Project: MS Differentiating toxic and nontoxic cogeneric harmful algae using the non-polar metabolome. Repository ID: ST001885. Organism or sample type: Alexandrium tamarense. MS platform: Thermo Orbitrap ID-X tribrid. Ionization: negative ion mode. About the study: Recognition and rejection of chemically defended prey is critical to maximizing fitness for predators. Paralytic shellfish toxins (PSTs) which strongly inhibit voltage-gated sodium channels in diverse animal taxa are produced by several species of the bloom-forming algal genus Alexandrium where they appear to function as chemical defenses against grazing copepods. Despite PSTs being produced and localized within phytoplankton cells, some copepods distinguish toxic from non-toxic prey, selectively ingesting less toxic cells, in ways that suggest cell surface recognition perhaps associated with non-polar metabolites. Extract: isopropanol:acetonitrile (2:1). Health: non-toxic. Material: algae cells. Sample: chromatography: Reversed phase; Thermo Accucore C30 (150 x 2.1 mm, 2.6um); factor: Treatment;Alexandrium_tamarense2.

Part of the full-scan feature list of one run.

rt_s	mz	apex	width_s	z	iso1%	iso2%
112	257.213	1.1e6	6	1	14	-
112	449.164	1.0e6	5	1	24	-
112	353.212	8.3e5	5	1	33	-
112	537.381	7.2e5	5	-	-	-
112	706.474	6.5e5	4	-	-	-
112	525.345	4.7e5	23	1	35	-
112	569.369	4.5e5	28	-	-	-
112	613.395	3.9e5	20	1	37	-
112	571.385	3.9e5	20	-	-	-
112	627.411	3.5e5	31	-	-	-
112	669.422	3.2e5	14	1	41	-
112	625.395	3.2e5	15	1	39	-
112	764.396	3.0e5	4	-	-	-
112	611.379	2.7e5	31	-	-	-
112	409.239	2.7e5	4	-	-	-
112	517.331	2.5e5	4	-	-	-
112	529.376	2.3e5	7	-	-	-
112	637.395	2.3e5	14	-	-	-
112	485.283	2.2e5	7	-	-	-
112	699.432	1.8e5	15	-	-	-
112	607.385	1.8e5	13	-	-	-
112	725.448	1.8e5	12	-	-	-
112	429.359	1.8e5	9	-	-	-
112	635.416	1.7e5	20	-	-	-
112	712.947	1.1e6	8	-	-	-
112	437.328	1.1e6	9	1	26	-
112	541.376	8.2e5	17	-	-	-
112	159.975	5.5e5	7	-	-	-
112	701.210	4.7e5	5	1	43	-
112	595.385	4.0e5	17	-	-	-
112	579.390	3.4e5	8	-	-	-
112	557.369	3.3e5	7	-	-	-
112	861.434	3.0e5	5	-	-	-
112	418.263	3.0e5	3	-	-	-
112	156.981	2.8e5	7	-	-	-
112	458.236	2.6e5	4	-	-	-
112	303.200	2.5e5	6	-	-	-
112	671.200	2.4e5	6	-	-	-
112	733.394	2.2e5	4	-	-	-
112	624.420	2.1e5	6	-	-	-
112	341.206	2.1e5	6	-	-	-
112	689.446	2.0e5	3	-	-	-
112	657.422	1.9e5	25	-	-	-
112	510.353	1.9e5	14	-	-	-
112	519.274	1.8e5	4	-	-	-
112	711.432	1.8e5	13	-	-	-
112	600.420	1.8e5	8	-	-	-
112	713.448	1.6e5	23	-	-	-
113	583.385	5.1e5	31	-	-	-
113	609.400	3.5e5	31	1	60	-
113	397.237	2.4e5	4	-	-	-
113	681.422	2.0e5	20	-	-	-
113	231.932	1.8e5	4	-	-	-
113	609.328	9.5e5	6	1	33	-
113	413.177	9.4e5	4	1	24	37
113	874.605	5.6e5	4	1	44	-
113	474.344	3.8e5	5	-	-	-
113	1023.732	3.4e5	4	1	70	-
113	753.410	2.0e5	3	-	-	-
113	673.338	1.7e5	3	-	-	-
114	755.408	6.5e5	4	1	44	-
114	866.567	2.3e5	3	-	-	-
114	501.381	2.1e5	12	-	-	-
114	869.548	9.9e5	7	1	48	15
114	461.268	3.4e5	6	1	36	37
114	440.196	3.3e5	4	-	-	-
114	629.225	2.4e5	4	-	-	-
114	449.328	2.4e5	17	-	-	-
114	443.244	2.0e5	4	-	-	-
115	491.194	5.7e5	4	-	-	-
115	537.184	4.6e5	4	-	-	-
115	715.413	1.8e5	3	-	-	-
115	717.407	9.1e5	4	1	41	-
115	823.542	8.9e5	6	1	40	-
115	1001.387	2.8e5	4	1	79	-
115	395.153	2.6e5	6	-	-	-
115	580.361	2.2e5	5	-	-	-
115	385.332	2.2e5	12	-	-	-
116	307.195	7.2e5	6	-	-	-
116	170.833	5.5e5	2	-	-	-
116	483.274	4.4e5	5	1	24	-
116	168.836	4.1e5	2	-	-	-
116	367.231	3.9e5	2	-	-	-
116	919.414	3.4e5	4	1	65	-
116	455.244	2.6e5	4	-	-	-
116	737.172	1.9e5	5	-	-	-
116	525.254	1.8e5	6	-	-	-
116	963.386	1.8e5	3	-	-	-
117	536.345	6.9e5	4	-	-	-
117	172.830	3.9e5	2	-	-	-
117	305.179	2.0e5	9	-	-	-
117	1049.533	1.7e5	3	-	-	-
117	897.372	1.1e6	3	1	91	-
117	672.185	5.3e5	7	-	-	-
117	427.334	2.2e5	8	-	-	-
118	1158.552	7.5e5	3	1	63	24
118	1299.541	2.8e5	2	1	99	-
118	559.327	2.7e5	11	-	-	-
118	393.301	1.9e5	12	-	-	-
118	457.354	5.0e5	12	-	-	-
118	828.567	3.1e5	4	1	40	-
118	417.211	2.6e5	11	-	-	-
118	654.430	2.0e5	20	-	-	-
118	615.447	1.8e5	7	-	-	-
118	411.231	1.6e5	5	-	-	-
119	381.243	9.4e5	4	1	24	-
119	762.553	3.5e5	3	1	42	-
119	588.375	2.6e5	5	-	-	-
119	699.380	2.2e5	7	-	-	-
119	547.381	1.7e5	4	-	-	-
119	643.406	1.7e5	35	-	-	-
119	509.290	8.9e5	6	1	23	-
119	512.368	3.8e5	17	-	-	-
119	229.196	3.8e5	4	-	-	-
119	1565.964	2.4e5	9	-	-	-
119	477.254	1.8e5	3	-	-	-
119	255.233	1.6e5	6	-	-	-
120	476.303	7.1e5	4	1	34	-
120	429.286	4.1e5	6	-	-	-
120	716.393	3.8e5	8	2	105	-
120	430.297	2.5e5	2	-	-	-
120	1513.099	7.9e5	3	1	92	44
120	369.243	6.9e5	3	-	-	-
120	759.501	3.9e5	3	-	-	-
121	524.337	1.1e6	6	-	-	-
121	602.352	7.0e5	7	1	35	-
121	526.335	3.7e5	6	-	-	-
121	629.348	3.6e5	8	1	49	-
121	1654.089	3.4e5	4	1	133	70
121	421.260	2.8e5	4	-	-	-
121	1795.077	2.3e5	3	1	168	-
122	709.384	9.7e5	10	1	41	-
122	735.502	3.6e5	3	-	-	-
122	1305.710	3.6e5	5	2	82	-
122	1235.718	3.2e5	2	2	89	-
122	333.220	3.2e5	4	-	-	-
122	991.034	2.5e5	4	2	78	-
122	315.218	2.3e5	6	-	-	-
122	720.400	2.0e5	4	-	-	-
122	1550.393	1.7e5	3	2	140	-
122	381.231	4.8e5	6	1	29	-
123	594.385	1.2e6	4	1	23	-
123	450.359	3.8e5	3	1	41	-
123	543.428	2.0e5	9	-	-	-
123	491.269	2.0e5	4	-	-	-
123	510.353	1.8e5	6	-	-	-
123	692.459	1.7e5	6	-	-	-
123	599.416	4.4e5	14	-	-	-
123	397.260	2.9e5	5	-	-	-
124	505.303	8.0e5	5	1	28	-
124	613.432	5.5e5	15	-	-	-
124	285.244	5.3e5	4	-	-	-
124	339.254	3.5e5	6	-	-	-
124	293.213	2.9e5	4	-	-	-
124	428.302	2.4e5	3	-	-	-
124	618.385	2.4e5	5	-	-	-
124	386.197	1.9e5	2	-	-	-
124	580.339	1.7e5	2	-	-	-
124	734.186	3.7e5	3	-	-	-
124	789.331	2.7e5	3	1	52	-
124	387.231	2.5e5	3	-	-	-
124	615.332	2.3e5	6	-	-	-
124	329.233	2.0e5	4	-	-	-
124	753.480	1.9e5	3	-	-	-
125	407.317	1.0e6	4	1	26	-
125	560.380	6.5e5	4	1	53	-
125	661.486	4.0e5	2	-	-	-
125	451.180	3.6e5	3	-	-	-
125	341.306	3.5e5	7	-	-	-
125	418.273	2.8e5	2	-	-	-
125	541.249	2.8e5	2	-	-	-
125	156.981	2.7e5	6	-	-	-
125	528.400	2.7e5	16	-	-	-
125	499.365	1.0e6	12	1	36	-
125	915.383	7.1e5	2	1	49	-
125	383.328	4.7e5	4	-	-	-
125	865.463	4.3e5	6	1	55	-
125	665.325	3.7e5	4	-	-	-
125	887.482	2.8e5	8	1	73	-
125	515.339	2.5e5	3	-	-	-
125	876.487	2.4e5	3	-	-	-
125	475.320	2.3e5	3	-	-	-
125	649.432	2.2e5	8	-	-	-
125	529.412	2.1e5	18	-	-	-
125	463.343	2.0e5	10	-	-	-
126	469.285	1.2e6	3	1	32	-
126	611.469	1.1e6	3	1	40	-
126	790.511	9.4e5	3	1	42	-
126	275.202	9.0e5	4	-	-	-
126	159.975	7.5e5	5	-	-	-
126	538.316	6.3e5	4	-	-	-
126	1269.530	5.6e5	4	1	94	47
126	489.336	4.7e5	3	-	-	-
126	521.386	4.4e5	23	-	-	-
126	497.258	4.3e5	2	-	-	-
126	349.236	3.2e5	3	-	-	-
126	670.417	3.0e5	3	-	-	-
126	1280.357	2.5e5	2	-	-	-
126	911.505	2.4e5	3	-	-	-
126	701.394	2.3e5	3	-	-	-
126	773.414	2.3e5	5	-	-	-
126	505.285	2.3e5	4	-	-	-
126	809.437	2.0e5	2	-	-	-
126	643.442	1.8e5	16	-	-	-
126	299.099	1.8e5	12	-	-	-
126	461.304	1.8e5	6	-	-	-
126	403.262	1.8e5	2	-	-	-
127	513.311	7.9e5	3	-	-	-
127	391.252	6.6e5	3	-	-	-
127	489.278	6.0e5	3	-	-	-
127	399.348	4.8e5	6	-	-	-
127	653.427	4.4e5	13	1	44	-
127	699.469	4.4e5	8	-	-	-
127	711.469	3.7e5	9	-	-	-
127	557.336	3.5e5	3	-	-	-
127	381.247	3.4e5	7	-	-	-
127	709.453	3.2e5	13	-	-	-
127	598.404	2.8e5	14	-	-	-
127	671.474	2.7e5	20	-	-	-
127	438.367	2.6e5	6	-	-	-
127	761.461	2.5e5	3	-	-	-
127	783.526	2.2e5	10	-	-	-
127	685.490	2.0e5	10	-	-	-
127	601.432	1.9e5	14	-	-	-
127	399.312	1.1e6	8	1	27	-
127	859.452	1.1e6	5	1	43	-
127	987.515	9.9e5	4	1	61	-
127	471.370	9.5e5	8	1	35	-
127	812.941	8.2e5	8	1	22	-
127	651.448	5.8e5	9	1	57	-
127	1041.451	4.9e5	3	1	79	-
127	875.560	3.0e5	2	-	-	-
127	772.501	3.0e5	3	-	-	-
127	765.355	3.0e5	3	-	-	-
127	428.310	2.9e5	6	-	-	-
127	765.516	2.8e5	5	-	-	-
127	723.469	2.7e5	9	-	-	-
127	683.437	2.5e5	13	-	-	-
127	656.482	2.2e5	7	-	-	-
127	363.221	1.9e5	3	-	-	-
128	527.397	8.2e5	14	-	-	-
128	485.349	6.2e5	6	-	-	-
128	507.370	6.2e5	13	1	33	-
128	791.426	5.7e5	3	-	-	-
128	557.405	5.2e5	12	-	-	-
128	655.442	5.2e5	12	1	38	-
128	669.458	5.0e5	12	-	-	-
128	683.474	4.9e5	9	1	41	-
128	710.505	4.8e5	3	-	-	-
128	585.437	4.8e5	9	1	38	-
128	637.432	4.7e5	14	1	51	-
128	735.409	4.7e5	4	-	-	-
128	621.437	4.3e5	9	-	-	-
128	707.347	4.2e5	2	-	-	-
128	727.500	3.9e5	6	-	-	-
128	623.416	3.9e5	15	-	-	-
128	585.400	3.8e5	14	-	-	-
128	593.405	3.2e5	16	-	-	-
128	663.484	2.5e5	5	-	-	-
128	323.259	2.4e5	4	-	-	-
128	601.362	2.4e5	3	-	-	-
128	969.504	2.3e5	7	-	-	-
128	685.453	2.2e5	17	-	-	-
128	781.511	2.1e5	10	-	-	-
128	797.506	1.7e5	5	-	-	-
128	854.542	1.2e6	3	1	64	-
128	581.405	1.1e6	14	1	42	-
128	595.421	1.0e6	12	1	39	-
128	843.456	9.8e5	4	1	45	-
128	597.437	9.7e5	11	1	55	-
128	555.390	9.3e5	15	1	35	-
128	609.437	7.9e5	8	-	-	-
128	662.346	7.7e5	4	1	35	-
128	567.390	7.4e5	22	1	34	-
128	551.397	7.3e5	13	1	42	-
128	625.432	7.1e5	10	1	35	-
128	611.416	6.8e5	15	-	-	-
128	513.381	6.8e5	14	1	42	-
128	439.286	6.3e5	4	-	-	-
128	386.270	6.2e5	3	-	-	-
128	684.433	5.7e5	4	1	46	-
128	695.474	4.9e5	8	1	38	-
128	676.415	4.3e5	7	2	60	-
128	667.443	4.0e5	16	-	-	-
128	725.485	3.8e5	10	-	-	-
128	501.287	3.8e5	3	-	-	-
128	779.532	3.2e5	8	-	-	-
128	543.391	2.9e5	23	-	-	-
128	693.458	2.9e5	8	-	-	-
128	755.495	2.9e5	7	-	-	-
128	614.435	2.7e5	8	-	-	-
128	682.498	2.6e5	7	-	-	-
128	679.442	2.3e5	11	-	-	-
128	706.882	2.3e5	3	-	-	-
128	549.381	2.2e5	8	-	-	-
128	401.270	2.1e5	2	-	-	-
128	755.532	2.1e5	11	-	-	-
128	823.522	1.8e5	6	-	-	-
128	500.405	1.8e5	6	-	-	-
128	753.479	1.7e5	7	-	-	-
129	753.410	1.2e6	3	1	38	-
129	511.365	1.1e6	14	-	-	-
129	421.332	8.7e5	4	-	-	-
129	565.410	8.3e5	11	1	37	-
129	537.381	6.9e5	13	1	40	-
129	669.184	6.8e5	3	-	-	-
129	641.463	5.0e5	13	-	-	-
129	627.447	4.9e5	12	1	37	-
129	452.347	4.7e5	4	-	-	-
129	421.275	4.2e5	4	-	-	-
129	787.477	4.0e5	3	-	-	-
129	719.257	4.0e5	4	-	-	-
129	868.459	4.0e5	3	-	-	-
129	769.511	3.5e5	6	-	-	-
129	729.404	3.3e5	5	-	-	-
129	713.484	3.3e5	7	-	-	-
129	697.453	3.2e5	15	-	-	-
129	571.421	3.2e5	8	-	-	-
129	605.442	3.1e5	6	-	-	-
129	767.495	3.0e5	8	-	-	-
129	737.485	2.5e5	13	-	-	-
129	809.542	2.4e5	8	-	-	-
129	325.275	2.3e5	8	-	-	-
129	657.458	2.1e5	17	-	-	-
129	491.375	2.1e5	9	-	-	-
129	671.437	2.0e5	10	-	-	-
129	569.405	1.1e6	13	1	33	-
129	583.421	1.0e6	14	1	42	-
129	413.364	8.3e5	6	1	27	-
129	353.306	8.1e5	4	-	-	-
129	653.463	7.9e5	20	-	-	-
129	425.364	7.8e5	13	-	-	-
129	579.426	7.6e5	7	-	-	-
129	639.447	7.6e5	13	1	48	-
129	639.388	7.1e5	3	-	-	-
129	1305.711	6.0e5	3	1	85	-
129	854.491	5.4e5	3	-	-	-
129	665.463	4.8e5	5	-	-	-
129	465.305	4.5e5	2	-	-	-
129	681.458	4.4e5	10	1	46	-
129	173.436	3.1e5	6	-	-	-
129	723.417	3.1e5	3	-	-	-
129	475.268	3.1e5	6	-	-	-
129	751.500	3.0e5	9	-	-	-
129	863.447	2.7e5	4	-	-	-
129	698.493	2.5e5	17	-	-	-
129	751.537	2.5e5	4	-	-	-
129	1005.507	2.4e5	7	1	87	-
129	670.462	2.4e5	10	-	-	-
129	665.427	2.3e5	10	-	-	-
129	393.301	2.3e5	6	-	-	-
129	710.493	2.0e5	12	-	-	-
129	594.445	1.8e5	4	-	-	-
130	720.352	8.8e5	3	1	50	-
130	852.477	5.3e5	7	-	-	-
130	781.442	4.3e5	3	-	-	-
130	788.496	4.2e5	4	-	-	-
130	607.421	3.5e5	11	-	-	-
130	395.262	3.1e5	5	-	-	-
130	612.419	3.1e5	14	-	-	-
130	972.512	2.9e5	3	-	-	-
130	759.445	2.9e5	6	-	-	-
130	877.499	2.5e5	8	-	-	-
130	325.184	2.3e5	6	-	-	-
130	867.583	1.9e5	3	-	-	-
130	499.201	1.9e5	2	-	-	-
130	723.400	8.1e5	3	1	29	-
130	765.410	3.5e5	3	-	-	-
130	501.267	3.5e5	6	-	-	-
130	564.344	3.5e5	3	-	-	-
130	724.911	2.8e5	2	-	-	-
130	705.404	2.5e5	10	-	-	-
130	1063.047	2.5e5	3	-	-	-
130	591.426	2.4e5	4	-	-	-
130	699.505	2.3e5	14	-	-	-
130	956.516	2.3e5	6	-	-	-
130	637.372	2.0e5	5	-	-	-
131	879.478	1.1e6	5	1	47	-
131	379.252	6.1e5	3	-	-	-
131	355.321	4.7e5	6	-	-	-
131	1284.549	4.2e5	2	-	-	-
131	564.108	3.1e5	2	-	-	-
131	1283.546	2.8e5	2	-	-	-
131	451.380	2.6e5	4	-	-	-
131	723.542	2.0e5	3	-	-	-
131	989.512	9.8e5	4	1	50	-
131	439.274	7.8e5	4	-	-	-
131	961.517	5.7e5	5	1	65	-
131	562.323	3.8e5	3	-	-	-
131	449.268	2.9e5	4	-	-	-
131	583.315	2.7e5	2	-	-	-
131	453.395	2.6e5	5	-	-	-
132	767.426	9.4e5	4	1	38	-
132	909.409	7.2e5	3	1	50	-
132	1726.068	4.5e5	3	1	88	51
132	503.315	3.8e5	4	-	-	-
132	197.808	3.6e5	3	-	-	-
132	199.805	2.3e5	2	-	-	-
132	562.111	2.0e5	3	-	-	-
133	667.168	1.0e6	4	1	46	-
